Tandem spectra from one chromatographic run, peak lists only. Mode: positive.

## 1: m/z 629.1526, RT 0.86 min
629.152 -- 263
337.062 -- 1000
315.080 -- 173
279.057 -- 101
221.088 -- 41
204.025 -- 173
138.053 -- 45
132.004 -- 150
62.983 -- 55

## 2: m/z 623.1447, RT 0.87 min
623.138 -- 237
532.656 -- 49
350.162 -- 47
331.054 -- 1000
325.939 -- 54
287.055 -- 120
243.066 -- 62
181.004 -- 50
56.966 -- 163

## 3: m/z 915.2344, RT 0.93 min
623.141 -- 187
331.053 -- 1000
287.054 -- 145
243.065 -- 63
225.055 -- 50
199.076 -- 41
56.966 -- 83

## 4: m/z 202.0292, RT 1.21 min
197.024 -- 56
179.013 -- 483
161.003 -- 1000
151.018 -- 217
148.019 -- 319
142.992 -- 55
133.008 -- 501
130.008 -- 302
120.024 -- 68
97.008 -- 237
78.998 -- 44
70.066 -- 57

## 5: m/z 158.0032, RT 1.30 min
125.003 -- 1000
106.993 -- 429
97.008 -- 625
95.050 -- 42
78.998 -- 165
55.935 -- 56
53.039 -- 55

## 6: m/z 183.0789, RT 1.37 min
166.058 -- 522
159.970 -- 78
148.048 -- 183
141.959 -- 107
137.079 -- 1000
136.076 -- 139
131.975 -- 136
124.048 -- 387
123.044 -- 163
120.053 -- 341
119.050 -- 98
113.964 -- 400
96.053 -- 61
95.050 -- 41
92.058 -- 183
91.055 -- 73
90.949 -- 79
72.938 -- 220
56.943 -- 149

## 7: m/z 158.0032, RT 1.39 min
125.003 -- 1000
106.993 -- 477
97.008 -- 655
78.998 -- 151
55.935 -- 86
53.039 -- 41

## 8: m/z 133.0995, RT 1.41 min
87.100 -- 1000
86.097 -- 229
70.074 -- 135

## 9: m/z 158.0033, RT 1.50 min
125.003 -- 1000
106.993 -- 484
97.008 -- 640
78.998 -- 147
55.935 -- 129
53.040 -- 58

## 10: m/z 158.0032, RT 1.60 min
125.003 -- 1000
106.993 -- 419
97.008 -- 611
95.050 -- 44
78.998 -- 149
55.935 -- 153
53.040 -- 65

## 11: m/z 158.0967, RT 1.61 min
158.097 -- 445
141.019 -- 52
128.951 -- 42
125.003 -- 1000
106.993 -- 473
97.008 -- 620
95.050 -- 41
78.998 -- 155
55.935 -- 199
53.040 -- 76

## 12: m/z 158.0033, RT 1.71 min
125.003 -- 1000
106.993 -- 476
97.008 -- 641
78.998 -- 147
55.935 -- 145
53.039 -- 47

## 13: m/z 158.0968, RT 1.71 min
158.097 -- 370
141.019 -- 49
125.003 -- 1000
106.992 -- 469
97.008 -- 577
78.998 -- 137
55.935 -- 199
53.039 -- 57

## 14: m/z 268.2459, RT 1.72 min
268.244 -- 66
245.229 -- 190
136.062 -- 1000
119.089 -- 55
93.037 -- 401
91.058 -- 367
79.022 -- 117
77.043 -- 412
75.027 -- 146
73.047 -- 132
69.100 -- 53
61.011 -- 144
59.032 -- 88
57.071 -- 57

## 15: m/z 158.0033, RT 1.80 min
125.003 -- 1000
111.969 -- 41
106.993 -- 457
97.008 -- 641
95.050 -- 46
78.998 -- 164
55.935 -- 159
53.040 -- 47

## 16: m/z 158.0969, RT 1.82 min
158.097 -- 443
146.962 -- 47
141.018 -- 43
128.951 -- 57
125.003 -- 1000
111.969 -- 40
106.993 -- 476
97.008 -- 649
78.998 -- 161
72.938 -- 43
70.943 -- 42
55.935 -- 279
53.040 -- 67

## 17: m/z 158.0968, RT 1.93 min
158.097 -- 370
146.962 -- 51
141.018 -- 46
128.951 -- 56
125.003 -- 1000
111.969 -- 48
106.993 -- 418
97.008 -- 612
78.998 -- 143
55.935 -- 213
53.040 -- 42

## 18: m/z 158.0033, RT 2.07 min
128.951 -- 46
125.003 -- 1000
111.969 -- 48
106.993 -- 457
97.008 -- 605
78.998 -- 131
55.935 -- 155
53.039 -- 59

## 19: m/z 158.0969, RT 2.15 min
158.097 -- 433
135.946 -- 46
128.951 -- 79
125.003 -- 1000
111.969 -- 46
106.993 -- 468
97.008 -- 624
78.998 -- 152
72.938 -- 42
55.935 -- 241
53.040 -- 68

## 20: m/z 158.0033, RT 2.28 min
146.961 -- 50
128.951 -- 49
125.003 -- 1000
111.969 -- 53
106.993 -- 447
97.008 -- 671
78.998 -- 152
55.935 -- 180
53.040 -- 53

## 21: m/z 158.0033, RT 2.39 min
128.951 -- 43
125.003 -- 1000
111.969 -- 52
106.993 -- 462
97.008 -- 618
78.998 -- 159
55.935 -- 182
53.039 -- 61

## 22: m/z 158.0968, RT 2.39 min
158.097 -- 413
146.962 -- 58
135.946 -- 45
128.951 -- 71
125.003 -- 1000
111.969 -- 59
106.993 -- 473
97.008 -- 653
78.998 -- 129
55.935 -- 239
53.040 -- 70

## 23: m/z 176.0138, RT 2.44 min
176.014 -- 119
160.076 -- 783
158.003 -- 225
153.956 -- 57
146.962 -- 62
135.946 -- 57
128.952 -- 80
125.003 -- 1000
106.993 -- 460
102.056 -- 48
97.008 -- 422
88.969 -- 41
78.998 -- 129
55.935 -- 170

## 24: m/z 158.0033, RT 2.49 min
128.951 -- 58
125.003 -- 1000
111.969 -- 71
106.993 -- 406
97.008 -- 569
78.998 -- 145
55.935 -- 191
53.039 -- 61

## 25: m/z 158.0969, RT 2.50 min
158.097 -- 428
146.962 -- 57
128.951 -- 69
125.003 -- 1000
111.969 -- 49
106.993 -- 453
97.008 -- 650
78.998 -- 161
72.938 -- 47
55.935 -- 292
53.040 -- 78

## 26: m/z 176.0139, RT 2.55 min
176.014 -- 106
158.003 -- 229
146.962 -- 70
135.946 -- 65
128.951 -- 110
125.003 -- 1000
106.993 -- 437
102.056 -- 40
97.008 -- 432
78.998 -- 106
55.935 -- 184

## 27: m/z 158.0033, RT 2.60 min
128.951 -- 48
125.003 -- 1000
111.969 -- 50
106.993 -- 479
97.008 -- 671
95.050 -- 41
78.998 -- 154
70.943 -- 49
55.935 -- 197
53.039 -- 73

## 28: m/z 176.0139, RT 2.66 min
176.014 -- 113
158.003 -- 241
146.962 -- 64
135.946 -- 60
128.951 -- 129
125.003 -- 1000
106.993 -- 514
97.008 -- 461
78.998 -- 126
55.935 -- 212

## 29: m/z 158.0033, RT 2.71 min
146.961 -- 40
128.951 -- 68
125.003 -- 1000
111.969 -- 56
106.993 -- 501
97.008 -- 688
95.050 -- 41
78.998 -- 133
72.938 -- 41
70.943 -- 40
55.935 -- 195
53.040 -- 58

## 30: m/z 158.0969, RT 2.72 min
158.097 -- 361
146.961 -- 43
128.951 -- 76
125.003 -- 1000
111.969 -- 55
106.993 -- 447
97.008 -- 599
95.050 -- 43
78.998 -- 133
55.935 -- 266
53.040 -- 64

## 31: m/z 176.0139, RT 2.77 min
176.013 -- 100
158.003 -- 235
146.962 -- 81
135.946 -- 72
128.951 -- 124
125.003 -- 1000
106.993 -- 475
97.008 -- 439
78.998 -- 142
55.935 -- 182

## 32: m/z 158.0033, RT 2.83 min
146.961 -- 43
128.951 -- 53
125.003 -- 1000
111.969 -- 75
106.993 -- 420
97.008 -- 622
78.998 -- 145
55.935 -- 208
53.039 -- 58

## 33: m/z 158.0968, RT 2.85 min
158.097 -- 410
146.962 -- 50
141.019 -- 41
135.946 -- 47
128.951 -- 71
125.003 -- 1000
111.969 -- 71
106.993 -- 479
97.008 -- 665
95.050 -- 65
78.998 -- 149
72.938 -- 44
70.943 -- 43
55.935 -- 270
53.040 -- 55

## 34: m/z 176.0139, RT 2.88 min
176.014 -- 102
158.003 -- 247
146.961 -- 82
135.945 -- 46
128.951 -- 138
125.003 -- 1000
106.993 -- 474
97.008 -- 440
78.998 -- 105
55.935 -- 199

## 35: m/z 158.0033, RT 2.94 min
146.961 -- 49
128.951 -- 46
125.003 -- 1000
111.969 -- 61
106.993 -- 465
97.008 -- 655
95.050 -- 50
78.998 -- 165
70.943 -- 52
55.935 -- 230
53.040 -- 56

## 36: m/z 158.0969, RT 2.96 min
158.097 -- 419
146.961 -- 60
135.946 -- 47
128.951 -- 84
125.003 -- 1000
111.969 -- 57
106.993 -- 488
97.008 -- 716
78.998 -- 146
72.938 -- 48
70.943 -- 47
55.935 -- 309
53.040 -- 61

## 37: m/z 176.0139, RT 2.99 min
176.014 -- 123
158.003 -- 231
146.962 -- 69
135.946 -- 76
128.951 -- 120
125.003 -- 1000
106.993 -- 468
97.008 -- 512
90.949 -- 42
78.998 -- 117
55.935 -- 221

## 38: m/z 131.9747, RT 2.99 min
90.904 -- 118
86.097 -- 1000
66.025 -- 57

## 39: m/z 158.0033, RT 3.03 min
125.003 -- 1000
111.969 -- 80
106.993 -- 476
97.008 -- 643
78.998 -- 131
55.935 -- 191
53.040 -- 51

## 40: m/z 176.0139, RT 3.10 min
176.014 -- 143
158.003 -- 272
153.956 -- 45
146.962 -- 81
135.946 -- 58
128.951 -- 127
125.003 -- 1000
106.993 -- 465
97.008 -- 493
78.998 -- 131
55.935 -- 233

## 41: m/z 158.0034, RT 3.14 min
128.951 -- 46
125.003 -- 1000
111.969 -- 75
106.993 -- 476
97.008 -- 630
95.050 -- 55
78.998 -- 134
72.938 -- 47
70.943 -- 56
55.935 -- 221
53.040 -- 58

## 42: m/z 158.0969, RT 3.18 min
158.097 -- 395
146.961 -- 71
128.951 -- 83
125.003 -- 1000
111.969 -- 74
106.993 -- 475
97.008 -- 639
95.050 -- 40
78.998 -- 155
72.938 -- 57
70.943 -- 45
55.935 -- 295
53.040 -- 52

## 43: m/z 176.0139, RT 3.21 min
176.014 -- 114
158.003 -- 266
153.956 -- 44
146.962 -- 84
135.946 -- 50
128.951 -- 117
125.003 -- 1000
106.993 -- 457
97.008 -- 441
78.998 -- 93
55.935 -- 190

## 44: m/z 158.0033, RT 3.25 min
146.962 -- 49
128.951 -- 61
125.003 -- 1000
111.969 -- 84
106.993 -- 470
97.008 -- 607
78.998 -- 153
70.943 -- 42
55.935 -- 193
53.040 -- 55

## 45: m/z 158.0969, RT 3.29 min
158.097 -- 368
146.961 -- 53
128.951 -- 86
125.003 -- 1000
111.969 -- 94
106.993 -- 469
97.008 -- 630
95.050 -- 43
78.998 -- 145
72.938 -- 42
70.943 -- 48
55.935 -- 291
53.040 -- 49

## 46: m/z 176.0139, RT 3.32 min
176.013 -- 151
158.003 -- 296
153.956 -- 50
146.962 -- 71
135.946 -- 80
128.951 -- 120
125.003 -- 1000
106.993 -- 483
97.008 -- 446
78.998 -- 104
55.935 -- 217

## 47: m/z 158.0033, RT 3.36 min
128.951 -- 55
125.003 -- 1000
111.969 -- 67
106.993 -- 443
97.008 -- 640
78.998 -- 151
70.943 -- 40
55.935 -- 178
53.039 -- 56

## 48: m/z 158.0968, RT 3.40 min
158.097 -- 389
146.962 -- 70
135.946 -- 44
128.951 -- 101
125.003 -- 1000
111.969 -- 63
106.993 -- 460
97.008 -- 699
78.998 -- 153
72.938 -- 67
55.935 -- 316
53.040 -- 55

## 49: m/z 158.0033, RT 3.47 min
129.979 -- 41
128.951 -- 48
125.003 -- 1000
111.969 -- 68
106.993 -- 454
97.008 -- 573
78.998 -- 126
70.943 -- 42
55.935 -- 219
53.039 -- 61

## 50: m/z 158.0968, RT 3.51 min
158.097 -- 402
146.961 -- 66
141.018 -- 40
128.951 -- 71
125.003 -- 1000
111.969 -- 70
106.992 -- 440
97.008 -- 627
78.998 -- 137
72.938 -- 42
55.935 -- 291
53.040 -- 70

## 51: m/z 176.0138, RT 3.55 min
176.014 -- 120
158.003 -- 192
153.956 -- 41
146.962 -- 74
135.946 -- 49
128.951 -- 122
125.003 -- 1000
106.993 -- 464
97.008 -- 353
78.998 -- 92
55.935 -- 181

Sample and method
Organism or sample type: Mus musculus
MS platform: Q Exactive
Preparation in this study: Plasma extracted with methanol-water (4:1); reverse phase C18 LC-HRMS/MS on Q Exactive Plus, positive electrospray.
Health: healthy
Strain: C57Bl/6j
Treatment: antibiotics
Material: blood plasma
Method: C18 positive, Q Exactive Plus
Extract: methanol-water (4:1)
Study: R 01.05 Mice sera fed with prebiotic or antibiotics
